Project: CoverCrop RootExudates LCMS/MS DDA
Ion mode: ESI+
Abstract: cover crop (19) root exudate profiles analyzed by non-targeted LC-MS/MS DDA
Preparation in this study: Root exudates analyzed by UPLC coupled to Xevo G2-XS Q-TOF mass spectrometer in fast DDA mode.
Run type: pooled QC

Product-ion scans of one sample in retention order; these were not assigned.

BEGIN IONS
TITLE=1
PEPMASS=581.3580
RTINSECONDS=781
93.0722 100
135.0785 42
142.1601 42
223.0650 53
264.2746 49
331.1693 51
341.2445 51
342.0247 44
400.9874 53
426.0877 71
455.0492 51
541.4338 44
543.4345 40
553.3137 40
563.5166 47
END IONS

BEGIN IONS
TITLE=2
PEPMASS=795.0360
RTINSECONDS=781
117.0885 3
162.1019 3
178.1061 4
311.2916 2
331.2444 4
370.3075 3
427.3210 3
443.2706 3
496.5460 3
549.2638 3
585.1732 4
609.2493 2
638.8488 4
656.1221 3
669.2429 3
673.2625 3
679.5009 10
704.4493 8
712.9410 2
734.4464 2
735.5004 2
789.1872 3
795.0397 100
END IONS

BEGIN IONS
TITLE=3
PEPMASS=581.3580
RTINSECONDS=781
121.0927 53
157.1180 47
173.0555 55
173.1362 55
192.0623 95
195.1811 66
221.0942 76
253.1364 55
261.1598 82
269.2197 55
283.0494 50
341.0151 50
342.0247 50
375.3517 55
392.3661 87
439.3994 47
457.3644 100
496.1475 68
527.3931 63
527.5206 55
536.3378 82
540.9256 61
543.4311 79
554.3474 90
571.1542 87
END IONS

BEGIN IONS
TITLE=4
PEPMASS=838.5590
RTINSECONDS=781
147.0606 6
262.2514 4
283.0551 3
335.7407 7
376.1330 9
401.0426 4
429.0903 3
433.2380 5
543.3920 5
553.4390 3
560.4894 4
602.9831 3
612.4260 8
630.3954 4
648.7034 4
688.9430 4
703.4581 6
704.9727 3
808.4719 5
809.9398 7
817.8461 6
838.5474 100
END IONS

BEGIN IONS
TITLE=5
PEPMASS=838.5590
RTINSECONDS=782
273.0712 29
291.0042 21
295.2425 41
301.0710 27
319.1515 29
333.2103 21
353.2664 25
367.1976 21
404.2758 24
538.8520 33
563.8334 28
583.3444 22
586.3090 39
594.4326 21
602.4109 26
647.1843 24
677.4222 21
721.4620 33
767.9348 26
778.5566 33
804.5062 26
820.7521 28
829.9786 35
832.8444 100
835.0778 22
END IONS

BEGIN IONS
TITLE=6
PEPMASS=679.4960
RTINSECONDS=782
89.0602 39
101.0604 39
117.0969 60
158.9717 32
210.0842 35
229.1198 29
241.0786 31
272.2693 39
313.1439 47
313.2662 32
343.2253 34
350.1713 34
383.1932 31
467.2313 39
489.4518 100
495.5973 40
511.2379 63
525.4301 39
559.3002 32
574.4793 32
590.3473 31
605.8805 29
610.0497 40
624.3920 73
629.3764 32
634.3835 39
END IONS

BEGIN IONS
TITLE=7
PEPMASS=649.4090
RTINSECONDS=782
101.0563 17
115.0766 20
187.1178 20
231.1333 21
237.1670 20
295.2206 22
308.1506 20
315.2277 25
412.2165 17
417.3119 47
443.3884 17
496.2968 19
522.4484 17
532.1616 19
568.9552 29
591.3071 18
622.5132 25
649.4078 100
END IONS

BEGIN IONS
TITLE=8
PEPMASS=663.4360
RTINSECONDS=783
157.1086 53
167.0772 88
171.1199 50
200.0953 70
277.1393 48
287.1616 45
315.1791 55
316.1625 50
365.2637 100
404.1258 65
461.3680 55
465.3203 50
479.2900 62
496.1167 68
508.7220 45
582.9673 75
582.9950 45
583.4564 77
593.4250 58
604.3068 45
604.4307 73
605.2084 70
611.0803 65
623.3391 45
END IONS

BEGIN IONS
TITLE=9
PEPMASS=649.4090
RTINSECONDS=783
95.0900 38
109.1021 68
147.0065 36
167.0679 38
364.1005 36
407.1757 55
492.3354 34
497.3436 40
501.3494 38
519.4323 100
553.2944 34
589.4928 36
611.0772 40
END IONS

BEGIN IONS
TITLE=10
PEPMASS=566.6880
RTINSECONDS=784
187.0917 56
209.0847 65
215.0988 91
229.0837 62
234.1103 74
239.0712 100
247.1393 56
300.3154 76
328.3299 68
335.2066 56
342.0181 65
360.2527 59
385.2639 53
409.6642 56
461.2839 65
END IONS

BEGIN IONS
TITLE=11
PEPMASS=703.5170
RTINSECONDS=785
97.1012 63
174.1131 59
184.0700 69
259.0056 59
301.0721 69
309.1696 78
356.0638 66
417.2331 56
420.0632 69
429.2797 56
444.8257 56
467.2962 63
473.4642 88
485.3121 63
500.3488 56
503.3126 56
563.5145 100
588.9547 56
660.4662 97
686.6815 63
701.5845 75
END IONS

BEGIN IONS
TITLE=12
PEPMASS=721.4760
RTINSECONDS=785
101.0604 33
101.1039 74
108.0886 85
117.0886 76
124.0792 37
157.1189 39
175.1382 69
266.1710 41
277.1387 37
291.0125 39
316.2216 39
384.1628 35
416.0324 52
464.7469 37
476.3379 43
512.0027 46
524.4111 33
541.5277 48
554.8868 48
557.4009 39
581.4326 41
582.4197 78
591.2760 43
627.5657 67
668.8706 50
677.5754 100
685.2968 41
END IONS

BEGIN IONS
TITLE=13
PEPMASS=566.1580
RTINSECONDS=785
81.0705 24
139.1163 45
197.0867 32
205.0555 36
212.1408 32
212.1785 21
237.2443 24
247.0429 22
282.2869 21
307.1954 60
382.1564 44
382.7230 24
442.8181 100
443.8021 32
460.5230 29
521.4104 34
530.3808 26
END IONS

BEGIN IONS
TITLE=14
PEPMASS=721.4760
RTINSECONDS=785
117.0942 73
243.1982 33
281.2403 42
367.2552 30
403.1516 32
419.2225 33
423.3892 32
424.2372 53
428.3686 35
443.2677 30
457.3400 33
458.7749 35
479.3749 100
542.1700 65
558.1555 40
588.5796 37
626.3013 43
648.8947 30
660.1405 42
704.3889 33
716.7125 37
717.4385 30
END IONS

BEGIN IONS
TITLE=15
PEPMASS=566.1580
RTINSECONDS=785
100.1176 54
107.9618 35
119.0482 87
155.1640 37
205.1948 38
211.0534 35
217.2008 35
231.1404 52
278.2065 37
282.1391 40
306.1330 40
310.3105 35
318.2198 52
406.3141 35
416.2805 100
442.7864 46
443.7984 48
499.3660 71
521.2581 35
521.3608 35
552.5935 40
558.3172 50
END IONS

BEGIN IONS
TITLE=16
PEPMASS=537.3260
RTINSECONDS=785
151.0728 20
169.0825 33
174.0367 39
175.0944 18
207.0279 21
207.0365 22
217.0848 21
223.0631 100
223.0811 28
265.0186 15
272.7934 19
281.0500 19
297.0856 15
396.3461 15
397.3261 47
399.2188 15
401.0021 48
415.0416 19
426.4048 16
438.2592 15
449.2879 21
457.3446 16
459.2935 17
473.9801 52
494.4252 43
496.4116 18
496.9714 22
501.3586 17
503.1030 18
526.5829 31
537.3209 54
END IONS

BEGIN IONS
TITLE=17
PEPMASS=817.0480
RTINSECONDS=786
59.0544 3
117.0737 2
188.0884 2
233.1743 4
259.1728 4
277.2162 3
311.1494 3
523.8422 2
531.1428 2
552.4305 2
557.2278 3
569.0403 3
620.4005 3
650.3464 3
653.4964 2
672.5000 2
680.3544 2
713.4674 3
790.5764 5
802.2256 2
815.4583 4
817.0449 100
END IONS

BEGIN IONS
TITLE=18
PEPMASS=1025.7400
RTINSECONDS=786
331.0093 2
554.3730 2
571.9017 2
625.3413 2
719.9083 4
963.1559 2
984.9558 2
1025.7317 100
END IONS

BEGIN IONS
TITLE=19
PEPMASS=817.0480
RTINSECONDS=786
117.0840 3
117.0975 5
233.1744 4
241.2254 3
269.7086 3
336.7526 8
370.0913 4
498.4642 4
520.7083 7
617.4783 3
646.5394 4
657.4321 3
673.0889 4
690.2217 3
721.9665 3
727.5506 6
735.0485 3
815.2971 3
817.0530 100
END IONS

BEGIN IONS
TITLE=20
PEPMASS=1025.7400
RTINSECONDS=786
159.1403 2
219.0223 2
289.0994 2
373.6629 2
407.3279 2
457.7988 2
465.3440 2
525.1022 3
637.3554 2
695.4253 2
718.6480 3
753.1747 2
842.9810 2
864.5163 2
868.0526 2
942.0802 2
993.1388 3
1007.0062 3
1008.9877 2
1025.7384 100
END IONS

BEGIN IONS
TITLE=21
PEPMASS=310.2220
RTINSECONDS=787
71.0511 33
82.9475 61
107.0553 37
107.0739 37
138.0860 37
147.1144 37
151.0401 43
158.1529 46
186.1221 100
186.1345 37
187.1421 39
191.1386 33
207.1355 35
212.1545 48
225.0736 39
228.0814 35
229.0992 69
252.0926 33
268.2995 33
269.3126 33
281.1202 46
281.1422 41
295.1490 33
END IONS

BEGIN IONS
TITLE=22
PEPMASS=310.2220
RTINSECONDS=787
134.0793 50
156.1748 53
184.1065 53
185.1216 55
187.1365 48
195.0240 50
210.1267 50
212.2447 83
222.1264 48
240.0853 48
254.0753 100
254.1789 58
268.9847 48
280.2053 45
293.2038 48
END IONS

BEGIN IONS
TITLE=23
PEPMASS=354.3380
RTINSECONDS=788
103.0751 26
104.9949 12
109.1089 24
148.0897 14
157.1078 17
175.1116 11
191.0783 12
191.0877 11
211.0941 12
243.1741 13
245.0797 11
249.1737 15
254.1389 12
284.2805 24
284.2945 100
285.2956 13
285.3153 12
311.1520 17
336.2719 13
336.2863 12
339.3078 23
END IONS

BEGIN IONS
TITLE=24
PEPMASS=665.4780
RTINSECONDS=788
100.9245 50
123.0858 48
175.1387 35
207.1088 100
241.1069 83
293.1190 38
309.1342 38
327.1864 40
341.1499 35
351.2044 37
355.1206 38
416.9940 56
419.7066 40
473.1319 77
473.3284 35
535.2307 63
553.3492 50
559.2815 35
606.3843 35
617.3666 46
624.9546 42
630.4740 63
651.0531 73
651.3105 40
END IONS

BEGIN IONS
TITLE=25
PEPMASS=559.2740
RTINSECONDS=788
141.0965 100
199.1327 34
272.1291 31
295.2065 40
305.1149 33
313.2790 36
339.2229 34
370.2917 48
446.2584 41
468.0650 52
476.9885 31
550.5129 34
END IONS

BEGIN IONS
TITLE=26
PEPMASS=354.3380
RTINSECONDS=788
99.0439 16
101.1024 16
102.0947 13
103.0737 9
122.9487 10
133.0312 13
137.0259 9
149.1367 9
158.1537 10
163.0659 10
165.0900 16
191.1009 10
225.1559 11
233.1698 9
243.0746 10
243.1394 13
254.0694 9
255.1152 36
272.1958 27
282.0727 9
284.2926 100
284.3067 52
285.2961 32
285.3235 19
313.3236 9
339.1839 13
END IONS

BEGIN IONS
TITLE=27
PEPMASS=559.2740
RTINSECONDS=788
95.0892 70
163.1521 100
189.0952 44
217.1948 49
227.2054 46
259.1506 63
278.1381 77
303.2076 46
312.2827 53
344.0947 70
366.9117 53
427.3218 49
524.4705 42
541.4678 46
END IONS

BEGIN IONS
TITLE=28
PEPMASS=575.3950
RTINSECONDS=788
113.0582 52
287.2825 79
294.1357 36
305.2516 46
352.3046 43
373.8484 57
391.2201 36
416.8911 36
427.2853 38
443.4609 36
446.3735 71
471.4886 45
503.3110 34
513.4399 38
532.5986 32
541.4391 43
561.3611 100
END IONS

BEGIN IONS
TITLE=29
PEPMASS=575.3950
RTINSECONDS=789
95.0526 35
131.0886 26
133.0885 30
283.2542 42
285.2573 26
307.1904 26
324.1181 25
341.1146 23
347.1910 39
361.9924 29
440.3958 29
467.3840 25
471.3659 23
493.1370 29
501.1011 27
520.3624 49
557.4935 31
558.0825 100
END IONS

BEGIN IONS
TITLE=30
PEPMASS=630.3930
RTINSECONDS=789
139.0029 73
266.1781 70
309.1870 41
323.1440 41
367.3580 100
378.2135 75
380.3487 55
405.1937 55
506.1923 77
535.3419 91
538.2887 45
585.3733 50
585.4662 48
585.5140 70
589.4006 84
594.4650 61
603.2947 41
612.4485 55
END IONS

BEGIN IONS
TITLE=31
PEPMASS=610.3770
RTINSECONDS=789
222.0827 31
224.1735 69
247.1324 100
271.1501 50
286.2401 31
291.1488 38
327.2029 34
408.2397 40
509.9719 31
511.3458 41
572.4775 31
END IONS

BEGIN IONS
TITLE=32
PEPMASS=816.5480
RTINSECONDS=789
227.0310 5
277.2575 7
398.2858 6
416.0439 10
482.3628 8
491.3389 6
541.4216 7
581.6682 7
599.5183 5
686.4193 7
777.7994 6
790.8336 6
796.6962 7
816.5552 100
END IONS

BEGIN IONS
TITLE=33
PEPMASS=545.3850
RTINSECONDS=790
107.9666 84
233.1136 36
247.0975 40
249.1947 58
285.0067 36
317.1529 40
333.2325 46
347.3003 56
411.3490 78
483.3246 36
488.4037 100
490.7101 52
491.4583 68
END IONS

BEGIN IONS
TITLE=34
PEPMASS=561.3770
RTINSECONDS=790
142.9381 59
181.1715 65
281.2896 56
291.1099 71
293.2541 53
314.0013 62
355.1583 68
388.2198 56
474.3348 53
488.3342 59
520.3205 100
544.4094 62
END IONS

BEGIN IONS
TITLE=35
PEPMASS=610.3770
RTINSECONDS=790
81.9927 55
189.1276 61
223.1010 70
223.1714 55
287.0991 55
300.2974 70
357.0724 100
369.1502 67
372.1516 55
397.0309 94
405.1833 70
510.3493 58
535.3453 64
END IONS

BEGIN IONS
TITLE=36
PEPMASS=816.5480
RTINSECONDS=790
117.0944 57
133.0837 40
217.0854 87
276.2295 40
295.1045 34
319.1792 38
353.2143 47
381.0714 45
397.2233 47
437.2106 40
545.4332 34
676.6911 34
723.1254 40
730.9521 85
731.5776 38
794.8010 53
799.6110 100
800.2094 34
801.6766 34
END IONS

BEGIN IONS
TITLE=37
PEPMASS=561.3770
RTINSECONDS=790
123.1257 61
185.1258 58
190.0506 100
332.2325 58
333.1651 65
347.2281 84
371.3665 61
378.3464 68
453.2865 77
521.2300 58
539.3308 58
543.4472 58
END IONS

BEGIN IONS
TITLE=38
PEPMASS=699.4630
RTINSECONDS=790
698.9714 2
699.4756 100
699.5382 1
END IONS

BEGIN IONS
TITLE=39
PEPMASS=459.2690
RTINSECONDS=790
155.0666 5
170.0955 5
177.1591 6
181.0711 10
181.0894 6
217.0280 4
217.0496 5
249.1236 4
253.1243 9
273.0946 14
273.1060 6
273.2219 5
285.1799 8
304.7325 5
317.1877 5
329.1595 29
330.1698 8
344.9445 5
369.1784 5
369.1949 13
385.2018 17
385.2229 100
386.2132 23
386.2293 12
390.2710 7
395.4483 5
413.2784 6
415.2308 5
418.3141 10
418.3346 7
419.2917 4
419.3237 4
442.2917 5
442.4401 6
459.2628 4
END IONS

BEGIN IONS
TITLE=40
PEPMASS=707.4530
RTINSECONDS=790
112.1117 2
175.1323 3
195.1287 2
233.1833 2
249.1053 2
250.0243 2
255.2251 2
291.1334 2
300.2322 3
306.2194 3
313.3123 2
339.1534 4
348.2990 2
480.4067 2
587.3999 4
607.4346 2
617.4918 2
663.4485 5
663.4624 3
673.4256 2
675.5137 2
693.8693 2
694.0588 2
695.2056 2
707.4623 100
END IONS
